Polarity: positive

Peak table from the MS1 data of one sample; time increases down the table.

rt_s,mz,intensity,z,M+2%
18,145.007,8.9e3,-,-
18,186.037,7.2e3,-,-
18,126.998,6.3e3,-,-
18,300.079,4.9e3,-,-
18,254.086,4.0e3,-,-
18,371.958,4.0e3,-,-
18,297.921,3.0e3,-,-
18,124.041,2.0e4,-,-
18,198.940,1.9e4,1,-
18,125.038,1.8e4,-,-
18,263.935,1.8e4,-,-
18,255.942,1.6e4,-,-
18,283.027,1.4e4,-,-
18,285.940,1.4e4,-,-
18,182.963,1.4e4,-,-
18,265.930,1.2e4,-,-
18,341.103,1.1e4,-,-
18,323.094,8.8e3,-,-
18,167.964,8.7e3,-,-
18,195.993,8.4e3,-,-
18,267.929,7.9e3,-,-
18,268.948,7.8e3,-,-
18,153.949,7.5e3,-,-
18,216.950,7.0e3,-,-
18,164.067,6.3e3,-,-
18,168.564,6.0e3,-,-
18,177.571,5.7e3,2,-
18,265.016,5.3e3,-,-
18,100.024,5.1e3,-,-
18,148.028,4.9e3,-,-
18,153.033,4.9e3,-,-
18,159.560,4.6e3,-,-
18,73.532,4.4e3,-,-
18,443.963,3.8e3,-,-
18,329.986,3.5e3,-,-
18,82.537,3.2e3,-,-
18,91.543,3.1e3,-,-
18,355.980,3.0e3,-,-
19,149.952,2.0e4,-,-
19,252.162,1.6e4,-,-
19,233.149,1.2e4,-,-
19,221.151,1.0e4,-,-
19,413.215,9.6e3,-,-
19,274.141,9.1e3,-,-
19,342.102,7.7e3,-,-
19,261.157,4.9e3,-,-
19,343.102,3.8e3,-,-
19,84.081,1.1e4,-,-
19,116.071,7.8e3,-,-
19,277.137,7.4e3,-,-
19,131.089,6.9e3,-,-
19,298.189,5.5e3,-,-
19,291.157,5.2e3,-,-
19,276.157,3.1e3,-,-
19,389.020,8.2e3,-,-
19,273.146,5.6e3,-,-
19,239.032,5.6e3,-,-
19,331.148,5.4e3,-,-
20,193.037,2.1e4,-,-
20,304.894,2.1e4,-,-
20,188.175,1.7e4,-,-
20,344.984,1.5e4,-,-
20,347.122,1.3e4,-,-
20,472.820,1.2e4,-,-
20,191.077,1.2e4,-,-
20,333.108,8.2e3,-,-
20,369.104,7.5e3,-,-
20,171.149,6.2e3,-,-
20,178.058,5.0e3,-,-
20,177.061,4.9e3,-,-
20,428.948,3.2e3,-,-
20,428.822,2.1e4,-,-
20,496.809,1.9e4,-,-
20,342.862,1.9e4,-,-
20,662.733,1.8e4,-,-
20,360.960,1.8e4,-,-
20,594.749,1.8e4,-,-
20,124.922,1.7e4,-,-
20,526.926,1.6e4,-,-
20,646.761,1.6e4,-,-
20,385.079,1.4e4,-,-
20,394.875,9.7e3,-,-
20,315.951,9.2e3,-,-
20,383.939,8.9e3,-,-
20,580.898,8.3e3,-,-
20,488.794,7.8e3,-,-
20,371.063,7.8e3,-,-
20,299.976,7.5e3,-,-
20,260.899,6.4e3,-,-
20,319.020,3.9e3,-,-
20,399.914,3.2e3,-,-
21,196.878,2.2e4,-,-
21,201.933,1.3e4,-,-
21,533.105,1.7e4,-,-
21,454.029,8.5e3,-,-
21,356.088,8.3e3,-,-
21,219.026,7.8e3,-,-
21,411.935,6.6e3,-,-
21,454.948,3.9e3,-,-
21,482.089,3.0e3,-,-
